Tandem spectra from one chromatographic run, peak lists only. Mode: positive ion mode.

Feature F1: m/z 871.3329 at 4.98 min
(436.178, 1.00)
(390.171, 0.92)
(143.087, 0.34)
(437.179, 0.27)
(391.171, 0.27)
(187.100, 0.20)
(231.068, 0.14)
(203.072, 0.09)
(438.178, 0.08)
(248.092, 0.08)
(218.119, 0.07)
(160.112, 0.06)
(206.121, 0.06)
(201.121, 0.06)
(144.089, 0.05)
(207.122, 0.05)
(247.122, 0.04)
(202.118, 0.04)
(392.178, 0.04)
(159.106, 0.03)
(260.086, 0.03)
(158.100, 0.02)
(272.097, 0.02)
(395.990, 0.02)
(439.184, 0.02)
(204.106, 0.02)
(436.048, 0.02)
(143.002, 0.02)
(152.939, 0.02)
(188.020, 0.02)

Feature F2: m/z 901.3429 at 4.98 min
(436.177, 1.00)
(390.171, 0.77)
(437.181, 0.34)
(143.086, 0.25)
(391.174, 0.22)
(420.182, 0.14)
(187.099, 0.13)
(231.065, 0.09)
(160.112, 0.08)
(203.070, 0.07)
(218.119, 0.05)
(421.186, 0.05)
(248.093, 0.04)
(438.182, 0.04)
(206.117, 0.04)
(144.091, 0.04)
(392.175, 0.04)
(260.093, 0.03)
(204.101, 0.03)
(188.106, 0.03)
(281.082, 0.03)
(326.100, 0.03)
(201.115, 0.02)
(249.094, 0.02)

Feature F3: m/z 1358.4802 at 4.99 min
(488.168, 1.00)
(458.159, 0.44)
(489.171, 0.26)
(921.996, 0.17)
(390.170, 0.09)
(490.179, 0.09)
(459.168, 0.09)
(436.184, 0.07)
(437.181, 0.05)
(505.159, 0.04)
(967.284, 0.04)
(420.204, 0.04)
(452.414, 0.04)
(458.224, 0.04)
(415.744, 0.04)
(1207.427, 0.04)
(353.109, 0.04)
(474.131, 0.04)
(143.084, 0.04)
(1066.315, 0.04)
(321.392, 0.04)
(425.122, 0.04)
(487.692, 0.04)
(612.068, 0.04)
(697.828, 0.04)
(200.121, 0.03)
(451.070, 0.03)
(489.950, 0.03)
(491.171, 0.03)
(922.982, 0.03)
(991.267, 0.03)
(330.258, 0.03)
(460.166, 0.03)
(545.951, 0.03)
(646.132, 0.03)
(706.710, 0.03)

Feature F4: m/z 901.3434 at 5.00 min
(436.178, 1.00)
(390.174, 0.82)
(437.182, 0.28)
(420.181, 0.20)
(143.087, 0.18)
(391.174, 0.16)
(206.123, 0.14)
(421.186, 0.13)
(187.102, 0.13)
(204.101, 0.12)
(203.070, 0.11)
(160.113, 0.11)
(260.094, 0.09)
(231.065, 0.08)
(218.116, 0.08)
(488.189, 0.08)
(333.020, 0.07)
(131.089, 0.06)
(325.210, 0.06)
(438.189, 0.06)
(233.065, 0.06)
(205.106, 0.06)
(140.106, 0.06)
(379.274, 0.05)
(870.865, 0.05)
(104.138, 0.05)
(230.979, 0.05)
(448.176, 0.05)
(132.832, 0.05)
(158.102, 0.05)
(247.120, 0.05)
(246.110, 0.05)
(390.055, 0.05)
(392.179, 0.05)
(419.771, 0.05)
(767.144, 0.05)

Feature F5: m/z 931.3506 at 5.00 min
(420.182, 1.00)
(421.185, 0.30)
(326.105, 0.21)
(268.075, 0.16)
(281.081, 0.14)
(448.175, 0.07)
(422.185, 0.07)
(180.105, 0.07)
(269.081, 0.06)
(338.104, 0.06)
(253.085, 0.05)
(327.100, 0.05)
(488.166, 0.05)
(480.146, 0.04)
(153.113, 0.04)
(420.234, 0.04)
(305.275, 0.03)
(510.157, 0.03)
(825.946, 0.03)
(319.187, 0.03)
(356.434, 0.03)
(336.731, 0.03)
(328.099, 0.03)
(466.204, 0.03)
(168.865, 0.03)
(311.099, 0.03)
(110.906, 0.03)
(119.876, 0.03)
(419.274, 0.03)
(504.120, 0.03)
(449.194, 0.03)
(475.142, 0.03)
(339.128, 0.03)
(95.086, 0.03)
(110.099, 0.03)
(178.180, 0.03)

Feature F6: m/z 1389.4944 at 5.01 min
(488.164, 1.00)
(510.142, 0.80)
(922.008, 0.79)
(480.143, 0.37)
(923.012, 0.33)
(481.136, 0.31)
(248.998, 0.28)
(1132.678, 0.28)
(417.999, 0.28)
(420.193, 0.28)
(622.521, 0.27)
(1083.234, 0.26)
(250.183, 0.24)
(1384.474, 0.24)
(458.166, 0.23)
(1300.807, 0.23)
(742.321, 0.22)
(235.193, 0.21)
(436.187, 0.21)
(445.401, 0.21)
(490.180, 0.21)
(968.923, 0.21)
(421.188, 0.20)
(923.059, 0.20)
(997.304, 0.20)
(1010.148, 0.20)
(480.153, 0.19)
(926.326, 0.19)
(959.948, 0.19)
(1000.311, 0.19)
(526.110, 0.18)
(651.097, 0.18)
(1198.598, 0.18)
(107.948, 0.17)
(1312.051, 0.17)
(489.176, 0.17)

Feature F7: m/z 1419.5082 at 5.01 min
(488.168, 1.00)
(489.178, 0.61)
(480.141, 0.59)
(511.147, 0.41)
(490.184, 0.36)
(263.173, 0.33)
(410.324, 0.33)
(939.560, 0.30)
(513.166, 0.28)
(510.142, 0.28)
(660.112, 0.27)
(242.090, 0.26)
(264.065, 0.26)
(1075.648, 0.26)
(335.050, 0.24)
(414.244, 0.24)
(1177.482, 0.24)
(490.173, 0.24)
(420.212, 0.22)
(998.329, 0.22)
(506.130, 0.22)
(590.129, 0.22)
(961.281, 0.22)
(1119.215, 0.22)
(1107.083, 0.21)
(1200.404, 0.21)
(476.227, 0.20)
(768.832, 0.20)
(999.279, 0.20)
(1055.243, 0.20)
(985.341, 0.19)
(314.987, 0.18)
(335.021, 0.18)
(997.304, 0.18)
(1065.236, 0.18)
(1252.770, 0.18)

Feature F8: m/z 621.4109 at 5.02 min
(621.418, 1.00)
(510.164, 0.18)
(550.089, 0.16)
(305.915, 0.13)
(434.970, 0.11)
(342.144, 0.11)
(438.293, 0.09)
(444.448, 0.09)
(523.129, 0.09)
(401.810, 0.08)
(175.931, 0.08)
(488.176, 0.07)
(511.171, 0.07)
(531.208, 0.06)
(583.981, 0.06)
(618.803, 0.06)
(536.137, 0.06)
(580.653, 0.06)
(212.922, 0.06)
(554.364, 0.06)
(504.104, 0.06)
(378.988, 0.05)
(603.222, 0.05)
(236.025, 0.04)
(619.723, 0.04)
(168.098, 0.03)
(488.959, 0.03)
(420.188, 0.03)
(613.250, 0.03)
(441.909, 0.01)

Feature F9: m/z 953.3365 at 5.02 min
(488.164, 1.00)
(510.148, 0.84)
(489.178, 0.56)
(763.098, 0.52)
(570.207, 0.44)
(708.070, 0.41)
(489.267, 0.38)
(164.132, 0.37)
(705.091, 0.37)
(686.126, 0.36)
(173.084, 0.35)
(179.087, 0.35)
(200.998, 0.35)
(554.490, 0.35)
(357.999, 0.34)
(878.972, 0.33)
(416.902, 0.32)
(783.799, 0.32)
(758.460, 0.31)
(785.188, 0.31)
(718.003, 0.30)
(766.015, 0.30)
(766.208, 0.30)
(316.140, 0.29)
(480.127, 0.29)
(490.178, 0.28)
(615.080, 0.28)
(393.262, 0.27)
(649.083, 0.27)
(838.193, 0.27)
(508.143, 0.26)
(644.144, 0.26)
(431.982, 0.25)
(458.143, 0.25)
(480.162, 0.25)
(506.162, 0.25)

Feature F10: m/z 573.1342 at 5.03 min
(146.024, 1.00)
(293.092, 0.56)
(266.102, 0.49)
(265.099, 0.47)
(146.065, 0.39)
(142.812, 0.38)
(147.024, 0.34)
(251.094, 0.34)
(269.314, 0.32)
(133.993, 0.29)
(323.064, 0.29)
(269.076, 0.28)
(269.108, 0.28)
(563.662, 0.28)
(107.962, 0.26)
(466.105, 0.26)
(143.853, 0.26)
(258.931, 0.25)
(295.109, 0.25)
(524.072, 0.25)
(237.900, 0.24)
(318.842, 0.24)
(358.082, 0.24)
(488.168, 0.24)
(522.146, 0.24)
(556.127, 0.24)
(571.329, 0.24)
(204.990, 0.24)
(510.883, 0.24)
(511.156, 0.24)
(268.081, 0.23)
(523.120, 0.23)
(348.829, 0.22)
(347.110, 0.21)
(120.083, 0.21)
(273.166, 0.21)

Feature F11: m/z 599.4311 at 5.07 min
(117.094, 1.00)
(296.897, 0.40)
(175.137, 0.37)
(115.075, 0.34)
(289.772, 0.33)
(99.102, 0.32)
(111.082, 0.32)
(236.912, 0.32)
(459.118, 0.31)
(487.305, 0.31)
(229.080, 0.28)
(350.172, 0.28)
(450.067, 0.28)
(369.057, 0.27)
(337.104, 0.27)
(420.053, 0.27)
(146.026, 0.26)
(313.903, 0.26)
(567.932, 0.26)
(597.248, 0.25)
(597.289, 0.25)
(205.084, 0.22)
(240.924, 0.22)
(510.154, 0.22)
(249.142, 0.20)
(504.153, 0.20)
(537.252, 0.20)
(250.089, 0.18)
(424.831, 0.13)
(522.091, 0.12)
(346.050, 0.07)

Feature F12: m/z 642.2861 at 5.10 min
(265.097, 1.00)
(449.349, 0.46)
(266.103, 0.43)
(144.089, 0.42)
(185.131, 0.42)
(317.078, 0.40)
(170.046, 0.36)
(237.115, 0.36)
(120.098, 0.36)
(264.194, 0.34)
(265.155, 0.31)
(295.092, 0.31)
(264.971, 0.29)
(372.371, 0.29)
(392.709, 0.29)
(438.067, 0.29)
(367.910, 0.28)
(146.019, 0.27)
(197.044, 0.27)
(345.857, 0.27)
(353.831, 0.27)
(166.088, 0.26)
(577.142, 0.26)
(293.111, 0.25)
(294.105, 0.25)
(219.105, 0.25)
(329.235, 0.25)
(365.117, 0.25)
(622.709, 0.25)
(533.025, 0.24)
(276.074, 0.23)
(191.116, 0.22)
(275.080, 0.21)
(317.216, 0.21)
(535.210, 0.21)
(469.725, 0.20)

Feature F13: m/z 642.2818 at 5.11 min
(265.103, 1.00)
(293.091, 0.31)
(266.106, 0.30)
(237.124, 0.29)
(263.903, 0.26)
(398.409, 0.25)
(103.874, 0.24)
(142.864, 0.23)
(128.954, 0.22)
(350.196, 0.21)
(166.083, 0.20)
(379.987, 0.20)
(387.003, 0.20)
(294.084, 0.20)
(186.127, 0.18)
(559.261, 0.18)
(191.121, 0.18)
(438.209, 0.18)
(140.101, 0.17)
(185.127, 0.17)
(363.233, 0.16)
(561.744, 0.15)
(285.142, 0.13)
(241.211, 0.13)
(339.131, 0.13)
(390.893, 0.11)
(240.189, 0.11)
(239.132, 0.09)
(404.022, 0.05)

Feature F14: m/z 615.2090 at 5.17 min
(207.014, 1.00)
(210.061, 0.75)
(549.324, 0.75)
(395.048, 0.73)
(326.072, 0.72)
(117.090, 0.71)
(264.055, 0.61)
(309.714, 0.59)
(355.079, 0.59)
(400.168, 0.59)
(337.058, 0.57)
(293.089, 0.56)
(410.207, 0.56)
(313.100, 0.54)
(489.003, 0.54)
(612.851, 0.54)
(423.184, 0.53)
(244.844, 0.52)
(468.148, 0.52)
(613.344, 0.52)
(229.056, 0.51)
(329.246, 0.51)
(189.026, 0.49)
(210.044, 0.49)
(202.839, 0.48)
(305.136, 0.48)
(323.134, 0.46)
(451.821, 0.46)
(194.058, 0.44)
(446.868, 0.44)
(223.904, 0.42)
(258.000, 0.42)
(296.931, 0.42)
(449.173, 0.42)
(210.055, 0.41)
(354.078, 0.41)

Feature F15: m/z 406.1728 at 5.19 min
(265.097, 1.00)
(146.024, 0.45)
(266.100, 0.30)
(103.056, 0.27)
(293.098, 0.27)
(194.896, 0.25)
(262.063, 0.24)
(107.087, 0.22)
(294.098, 0.22)
(333.085, 0.22)
(247.095, 0.20)
(358.067, 0.20)
(156.084, 0.20)
(323.228, 0.19)
(275.087, 0.19)
(237.013, 0.18)
(217.917, 0.17)
(274.955, 0.17)
(331.156, 0.17)
(100.081, 0.15)
(277.180, 0.15)
(143.059, 0.15)
(404.279, 0.14)
(164.056, 0.13)
(392.461, 0.10)
(208.999, 0.06)

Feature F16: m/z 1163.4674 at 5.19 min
(593.239, 1.00)
(594.242, 0.31)
(446.171, 0.19)
(595.243, 0.08)
(400.164, 0.06)
(447.175, 0.05)
(333.084, 0.04)
(293.094, 0.03)
(448.174, 0.02)
(401.173, 0.02)

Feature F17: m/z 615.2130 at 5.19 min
(615.214, 1.00)
(354.085, 0.67)
(265.103, 0.51)
(207.019, 0.35)
(333.082, 0.27)
(573.214, 0.25)
(609.510, 0.25)
(349.130, 0.24)
(403.147, 0.24)
(569.198, 0.24)
(337.071, 0.23)
(137.031, 0.22)
(293.034, 0.22)
(340.173, 0.21)
(468.213, 0.21)
(569.230, 0.21)
(161.069, 0.21)
(195.065, 0.21)
(305.118, 0.21)
(378.116, 0.21)
(365.070, 0.20)
(570.204, 0.20)
(201.000, 0.20)
(440.162, 0.20)
(426.194, 0.19)
(436.166, 0.19)
(613.378, 0.19)
(249.045, 0.19)
(323.133, 0.19)
(457.269, 0.19)
(97.066, 0.18)
(293.075, 0.18)
(613.694, 0.18)
(352.107, 0.17)
(434.124, 0.17)
(593.218, 0.17)

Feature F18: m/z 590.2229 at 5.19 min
(446.170, 1.00)
(333.087, 0.45)
(400.164, 0.33)
(265.098, 0.26)
(447.171, 0.16)
(293.092, 0.13)
(315.075, 0.09)
(428.160, 0.06)
(188.069, 0.05)
(266.102, 0.04)
(401.166, 0.04)
(334.089, 0.04)
(348.065, 0.04)
(154.083, 0.04)
(314.093, 0.04)
(185.034, 0.03)
(416.131, 0.03)
(120.083, 0.03)
(445.184, 0.03)
(200.998, 0.03)
(583.232, 0.03)
(146.025, 0.03)
(301.153, 0.03)
(332.098, 0.02)
(548.184, 0.02)
(294.100, 0.02)
(565.212, 0.02)
(366.070, 0.02)
(429.157, 0.02)
(287.079, 0.02)

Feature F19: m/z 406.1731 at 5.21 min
(265.097, 1.00)
(266.098, 0.42)
(204.993, 0.28)
(201.209, 0.28)
(297.034, 0.26)
(249.089, 0.25)
(247.088, 0.22)
(293.088, 0.21)
(294.101, 0.19)
(146.024, 0.19)
(103.053, 0.18)
(233.071, 0.18)
(200.992, 0.16)
(324.682, 0.15)
(325.734, 0.08)
(324.894, 0.07)
(336.023, 0.06)
(362.930, 0.03)

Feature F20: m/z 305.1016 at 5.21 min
(120.082, 1.00)
(193.032, 0.66)
(103.054, 0.62)
(201.004, 0.46)
(184.032, 0.41)
(237.020, 0.38)
(185.046, 0.37)
(293.099, 0.37)
(146.029, 0.36)
(188.994, 0.36)
(214.819, 0.34)
(163.058, 0.34)
(170.046, 0.34)
(193.135, 0.32)
(198.124, 0.32)
(96.987, 0.32)
(131.051, 0.32)
(296.060, 0.31)
(186.027, 0.30)
(202.037, 0.30)
(166.032, 0.30)
(106.072, 0.28)
(218.084, 0.28)
(255.026, 0.28)
(168.961, 0.28)
(204.034, 0.28)
(247.095, 0.27)
(119.936, 0.26)
(229.912, 0.26)
(287.102, 0.26)
(295.068, 0.26)
(174.022, 0.26)
(130.066, 0.25)
(212.037, 0.25)
(303.057, 0.25)
(235.019, 0.24)

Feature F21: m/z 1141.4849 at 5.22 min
(293.093, 1.00)
(265.096, 0.43)
(406.177, 0.19)
(407.183, 0.18)
(294.098, 0.13)
(266.099, 0.12)
(279.165, 0.08)
(295.101, 0.07)
(280.169, 0.05)
(223.160, 0.04)
(609.165, 0.04)
(610.163, 0.04)
(153.188, 0.04)
(106.094, 0.04)
(217.752, 0.04)
(279.092, 0.04)
(264.275, 0.04)
(265.201, 0.04)
(265.230, 0.04)
(616.226, 0.04)
(900.037, 0.04)
(137.924, 0.03)
(163.042, 0.03)
(428.168, 0.03)
(256.729, 0.03)
(551.111, 0.03)
(405.283, 0.03)
(166.085, 0.03)
(136.165, 0.03)
(609.706, 0.03)
(876.188, 0.03)
(1009.211, 0.03)
(276.124, 0.03)
(296.139, 0.03)
(1041.766, 0.03)
(227.204, 0.03)

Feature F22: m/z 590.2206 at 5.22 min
(446.170, 1.00)
(333.085, 0.46)
(265.099, 0.35)
(400.163, 0.31)
(447.173, 0.22)
(315.075, 0.11)
(266.101, 0.09)
(293.091, 0.08)
(401.164, 0.06)
(287.086, 0.05)
(294.097, 0.05)
(334.088, 0.05)
(314.090, 0.04)
(445.189, 0.03)
(301.151, 0.03)
(549.241, 0.03)
(284.094, 0.03)
(163.050, 0.03)
(188.069, 0.03)
(285.078, 0.02)
(287.051, 0.02)
(237.023, 0.02)
(428.155, 0.02)
(185.030, 0.02)
(329.083, 0.02)
(332.094, 0.02)
(445.161, 0.02)
(565.227, 0.02)
(302.106, 0.02)
(154.089, 0.02)
(358.112, 0.02)
(233.125, 0.02)
(200.143, 0.02)

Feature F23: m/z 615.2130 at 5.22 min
(615.220, 1.00)
(324.138, 0.54)
(207.012, 0.52)
(323.136, 0.44)
(569.219, 0.44)
(210.046, 0.36)
(571.232, 0.35)
(284.095, 0.34)
(293.067, 0.31)
(117.006, 0.30)
(544.162, 0.30)
(465.172, 0.30)
(202.014, 0.29)
(224.005, 0.29)
(200.140, 0.28)
(188.902, 0.28)
(189.072, 0.27)
(140.002, 0.27)
(241.103, 0.27)
(427.176, 0.27)
(355.094, 0.26)
(356.915, 0.26)
(185.005, 0.25)
(265.097, 0.25)
(310.103, 0.25)
(424.113, 0.25)
(463.933, 0.25)
(610.232, 0.25)
(235.068, 0.24)
(522.314, 0.24)
(164.048, 0.24)
(249.780, 0.24)
(340.206, 0.24)
(422.131, 0.24)
(253.103, 0.23)
(534.230, 0.23)

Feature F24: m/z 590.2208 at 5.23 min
(446.168, 1.00)
(333.086, 0.55)
(400.166, 0.38)
(447.171, 0.27)
(315.075, 0.24)
(265.098, 0.17)
(266.100, 0.09)
(428.154, 0.08)
(293.090, 0.08)
(401.169, 0.07)
(301.152, 0.07)
(334.095, 0.06)
(188.070, 0.05)
(185.035, 0.05)
(146.031, 0.05)
(323.064, 0.05)
(448.171, 0.04)
(445.179, 0.04)
(314.100, 0.04)
(371.676, 0.04)
(314.075, 0.04)
(142.073, 0.04)
(191.188, 0.04)
(259.184, 0.04)
(384.154, 0.04)
(404.146, 0.04)
(390.881, 0.04)
(133.889, 0.04)
(166.088, 0.03)
(338.703, 0.03)
(171.102, 0.03)
(317.113, 0.03)
(511.207, 0.03)
(400.085, 0.03)
(498.595, 0.03)
(137.982, 0.03)

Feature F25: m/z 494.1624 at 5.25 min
(175.040, 1.00)
(258.083, 0.85)
(132.873, 0.81)
(107.968, 0.79)
(176.981, 0.79)
(430.019, 0.79)
(293.177, 0.75)
(163.070, 0.71)
(267.146, 0.67)
(239.911, 0.63)
(353.767, 0.62)
(316.862, 0.60)
(300.108, 0.54)
(450.810, 0.52)
(424.183, 0.29)
(160.188, 0.17)

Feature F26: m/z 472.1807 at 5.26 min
(265.095, 1.00)
(266.101, 0.58)
(324.077, 0.37)
(207.144, 0.35)
(120.043, 0.31)
(146.028, 0.30)
(293.092, 0.29)
(163.053, 0.28)
(345.029, 0.28)
(379.158, 0.28)
(147.029, 0.26)
(330.088, 0.26)
(159.087, 0.24)
(190.017, 0.24)
(303.209, 0.23)
(247.079, 0.22)
(327.169, 0.22)
(267.104, 0.22)
(410.263, 0.21)
(469.212, 0.21)
(361.109, 0.20)
(374.887, 0.20)
(175.214, 0.18)
(348.877, 0.17)
(303.934, 0.15)
(252.847, 0.13)
(120.083, 0.09)
(155.116, 0.06)
(214.866, 0.03)
(224.110, 0.03)

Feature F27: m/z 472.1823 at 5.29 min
(265.096, 1.00)
(131.005, 0.41)
(265.263, 0.37)
(265.036, 0.32)
(120.100, 0.31)
(163.055, 0.31)
(120.046, 0.30)
(128.934, 0.27)
(325.077, 0.26)
(103.050, 0.24)
(266.104, 0.24)
(167.101, 0.21)
(169.077, 0.20)
(269.252, 0.17)
(285.842, 0.16)
(413.127, 0.13)
(236.162, 0.13)
(317.777, 0.10)
(167.186, 0.09)

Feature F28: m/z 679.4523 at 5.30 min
(679.461, 1.00)
(290.254, 0.03)
(324.901, 0.03)
(618.807, 0.03)
(181.084, 0.03)
(420.828, 0.03)
(503.433, 0.03)
(246.295, 0.02)
(263.108, 0.02)
(563.123, 0.02)
(656.696, 0.02)
(111.118, 0.02)
(217.083, 0.02)
(351.767, 0.02)
(437.189, 0.02)
(443.873, 0.02)
(488.268, 0.02)
(676.184, 0.02)
(246.101, 0.02)
(507.819, 0.02)
(511.810, 0.02)
(551.537, 0.02)
(331.227, 0.02)
(368.697, 0.02)
(532.309, 0.02)
(624.663, 0.02)
(396.945, 0.02)
(410.171, 0.02)
(492.852, 0.02)
(410.203, 0.02)
(539.289, 0.02)
(675.371, 0.02)
(436.890, 0.02)
(452.841, 0.02)
(466.724, 0.02)
(578.056, 0.02)

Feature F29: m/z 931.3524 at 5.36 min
(420.178, 1.00)
(278.328, 0.40)
(512.193, 0.37)
(448.177, 0.36)
(277.886, 0.35)
(421.192, 0.33)
(437.194, 0.33)
(516.142, 0.33)
(247.064, 0.32)
(419.885, 0.32)
(180.104, 0.31)
(310.072, 0.30)
(520.228, 0.30)
(413.653, 0.29)
(806.195, 0.29)
(282.069, 0.29)
(924.982, 0.28)
(304.927, 0.27)
(430.833, 0.27)
(417.820, 0.27)
(663.143, 0.27)
(824.820, 0.27)
(309.087, 0.26)
(442.130, 0.26)
(466.182, 0.25)
(697.191, 0.24)
(799.124, 0.24)
(193.803, 0.24)
(326.108, 0.24)
(616.215, 0.24)
(340.114, 0.22)
(561.122, 0.22)
(679.095, 0.21)
(330.121, 0.20)
(572.042, 0.19)
(631.171, 0.19)

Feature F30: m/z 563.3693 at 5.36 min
(310.899, 1.00)
(259.992, 0.85)
(494.852, 0.83)
(226.955, 0.81)
(311.261, 0.75)
(365.095, 0.75)
(561.368, 0.71)
(263.108, 0.69)
(437.210, 0.69)
(469.760, 0.69)
(561.325, 0.69)
(436.973, 0.56)
(370.005, 0.54)
(561.415, 0.54)
(438.001, 0.52)
(297.051, 0.44)
(129.130, 0.42)
(399.662, 0.21)

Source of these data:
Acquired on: maXis
Preparation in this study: Compounds diluted from 10 mM DMSO stock to 10 µM in methanol; Kinetex C18 column, 7 min water-acetonitrile gradient with 0.1% formic acid; maXis qTOF, positive ESI, data-dependent MS/MS.
Sample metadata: run type: standard; material: natural product library compound MLS000863647; method: Bruker maXis qTOF, positive ESI, C18 reversed phase LC-MS/MS
Data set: NIH Natural Products Library
